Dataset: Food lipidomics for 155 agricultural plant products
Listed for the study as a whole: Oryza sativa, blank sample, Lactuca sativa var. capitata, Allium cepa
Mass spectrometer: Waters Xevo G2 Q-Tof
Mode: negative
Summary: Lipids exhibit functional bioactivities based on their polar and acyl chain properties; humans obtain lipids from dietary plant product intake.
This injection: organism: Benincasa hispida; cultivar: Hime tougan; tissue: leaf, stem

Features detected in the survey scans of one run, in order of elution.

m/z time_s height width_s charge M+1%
821.561 302 2.1e2 3 - -
997.716 302 4.2e2 4 - -
942.656 302 3.7e2 3 - -
1016.529 302 2.7e2 2 - -
201.802 302 2.6e2 2 - -
972.542 302 6.4e2 3 - -
693.447 302 5.2e2 3 - -
804.584 302 4.8e2 3 - -
849.609 302 4.3e2 3 - -
983.537 302 3.3e2 2 - -
1112.504 302 2.7e2 1 - -
123.057 302 2.6e2 2 - -
845.583 302 2.5e2 2 - -
820.568 302 2.3e2 2 - -
137.009 302 2.1e2 2 - -
993.521 302 2.1e2 3 - -
1067.530 302 5.9e2 1 - -
988.643 302 5.9e2 5 - -
951.525 302 4.0e2 2 - -
868.544 302 3.8e2 4 - -
853.596 302 3.3e2 2 - -
159.978 302 3.0e2 5 - -
814.562 302 3.0e2 6 - -
142.882 302 3.0e2 2 - -
855.573 302 2.4e2 2 - -
758.606 302 2.1e2 4 - -
697.479 302 2.0e2 2 - -
990.646 303 2.7e2 1 - -
101.934 303 2.6e2 4 - -
130.045 303 2.0e2 2 - -
844.591 303 6.2e2 4 - -
782.570 303 4.5e2 2 - -
803.575 303 4.5e2 3 - -
1012.566 303 4.4e2 3 1 73
869.526 303 2.9e2 2 - -
986.521 303 3.9e2 2 - -
850.596 303 3.6e2 3 - -
845.610 303 2.2e2 3 - -
859.642 303 2.0e2 2 - -
1083.519 304 4.1e2 1 - -
826.562 304 3.3e2 2 - -
989.646 304 6.3e2 3 - -
926.632 304 3.8e2 4 - -
829.664 304 4.1e2 4 - -
1011.541 304 3.5e2 1 - -
199.807 304 7.0e2 1 - -
952.513 304 4.2e2 7 - -
823.571 304 3.5e2 2 - -
988.510 304 3.0e2 4 - -
148.050 304 2.7e2 2 - -
485.281 304 2.2e2 3 - -
796.574 305 2.3e2 3 - -
1068.521 305 2.7e2 2 - -
893.665 305 2.6e2 2 - -
1013.536 305 2.5e2 2 - -
833.554 305 2.4e2 2 - -
956.523 305 5.4e2 3 - -
1016.505 305 3.9e2 2 - -
940.568 305 3.4e2 2 - -
1021.507 305 3.2e2 3 - -
1015.512 305 3.1e2 3 - -
299.203 306 3.8e2 9 - -
1005.483 306 2.5e2 3 - -
1113.508 306 2.4e2 2 - -
993.558 306 2.0e2 1 - -
973.534 306 5.5e2 7 - -
1021.490 306 4.5e2 7 - -
1011.569 306 4.1e2 4 - -
1008.531 306 4.1e2 4 - -
670.458 306 3.0e2 3 - -
134.038 306 1.9e2 2 - -
987.511 306 7.4e2 5 - -
1067.516 306 5.6e2 5 - -
828.584 306 5.1e2 2 - -
846.658 306 3.5e2 2 - -
826.567 306 3.4e2 2 - -
805.560 306 2.7e2 1 - -
219.841 306 3.7e2 3 - -
672.453 306 1.9e2 2 - -
943.501 307 3.8e2 6 - -
945.497 307 3.6e2 3 - -
144.881 307 3.3e2 5 - -
819.556 307 2.5e2 3 - -
1022.525 307 2.0e2 3 - -
159.977 307 3.3e2 4 - -
900.540 307 2.5e2 3 - -
1001.527 307 2.4e2 2 - -
691.446 307 3.1e2 3 - -
991.524 307 2.2e2 2 1 72
961.490 308 7.1e2 4 1 54
854.600 308 5.8e2 10 - -
982.530 308 5.7e2 7 - -
861.640 308 4.9e2 4 - -
803.556 308 3.7e2 3 - -
1111.513 308 2.4e2 3 - -
137.009 308 2.2e2 2 - -
695.448 308 2.3e2 3 - -
534.468 308 2.1e2 2 - -
834.634 309 7.0e2 4 1 55
219.846 309 3.9e2 3 - -
782.590 309 3.9e2 3 - -
611.563 309 3.6e2 2 - -
831.596 309 5.2e2 5 - -
856.616 309 4.3e2 4 1 46
984.547 309 3.7e2 5 - -
320.718 309 2.3e2 4 - -
821.570 309 1.9e2 4 - -
951.508 309 5.5e2 4 - -
833.621 309 4.2e2 4 - -
695.464 309 2.9e2 7 - -
959.489 309 6.6e2 4 1 89
626.543 309 6.4e2 2 - -
800.552 309 5.0e2 1 - -
1085.495 309 4.0e2 3 - -
627.554 309 3.8e2 3 - -
723.538 309 2.6e2 2 - -
1112.479 309 2.3e2 3 - -
693.452 310 5.2e2 6 1 54
1015.523 310 4.1e2 2 - -
829.598 310 3.3e2 2 - -
121.042 310 2.8e2 2 - -
109.044 310 7.6e2 2 - -
802.637 310 7.4e2 3 - -
844.608 310 5.0e2 2 - -
982.524 310 7.0e2 2 - -
802.559 310 5.6e2 4 - -
255.823 310 2.2e2 4 - -
750.561 310 4.3e2 3 - -
738.611 310 3.5e2 3 - -
134.038 310 2.6e2 3 - -
803.649 311 5.6e2 1 - -
691.559 311 5.0e2 3 - -
972.705 311 3.3e2 4 - -
973.510 311 2.5e2 2 - -
1022.499 311 4.5e2 5 - -
984.529 311 3.8e2 7 - -
742.594 311 2.3e2 2 - -
101.935 311 2.3e2 3 - -
824.549 312 6.1e2 7 - -
1545.137 312 5.0e2 5 - -
1012.563 312 3.4e2 14 - -
1009.544 312 3.2e2 9 - -
834.439 312 2.7e2 5 - -
1006.530 312 7.1e2 12 - -
1017.564 312 6.5e2 3 - -
221.842 312 5.6e2 9 - -
395.393 312 5.4e2 5 - -
1014.564 312 3.7e2 5 - -
1057.586 312 3.3e2 6 - -
973.541 312 2.7e2 6 - -
219.849 313 4.8e2 13 - -
1096.493 313 3.7e2 5 - -
1591.126 313 3.4e2 3 - -
1027.576 313 2.9e2 9 - -
1072.378 313 2.6e2 11 - -
1024.513 313 2.4e2 7 - -
1037.454 315 7.6e2 9 - -
990.566 315 7.2e2 11 - -
1016.550 315 3.9e2 10 - -
938.301 316 7.5e2 8 - -
986.552 316 5.6e2 5 - -
1009.453 316 3.0e2 7 - -
1033.569 316 2.2e2 6 - -
937.052 316 2.0e2 8 - -
1073.381 317 3.7e2 6 - -
1056.574 317 3.6e2 11 - -
985.552 317 3.6e2 5 - -
1059.610 317 2.0e2 5 - -
1006.548 318 3.5e2 8 - -
1028.582 318 3.0e2 10 - -
992.561 318 2.8e2 7 - -
993.541 319 6.1e2 5 - -
134.898 319 5.3e2 9 - -
1032.551 319 4.2e2 12 - -
1016.572 319 4.2e2 11 - -
1015.537 319 3.8e2 7 - -
1024.522 319 3.2e2 7 - -
968.543 319 2.9e2 8 - -
1026.547 319 2.8e2 10 - -
979.542 321 4.2e2 8 - -
322.713 321 3.4e2 6 - -
883.535 321 3.1e2 6 - -
1022.551 322 4.8e2 8 - -
701.608 323 5.5e2 4 - -
137.012 323 3.3e2 5 - -
814.589 323 6.9e2 4 - -
654.607 323 6.1e2 4 - -
655.611 323 4.4e2 4 - -
199.803 323 2.5e2 8 - -
1015.549 324 2.8e2 3 - -
769.582 324 2.0e2 8 - -
182.839 324 3.7e2 7 - -
953.509 324 3.5e2 1 - -
144.881 325 5.4e2 11 - -
1000.567 325 4.6e2 1 - -
671.474 325 4.4e2 3 - -
802.572 325 4.3e2 8 - -
762.638 325 2.6e2 4 - -
996.475 325 2.6e2 1 - -
691.445 325 2.4e2 5 - -
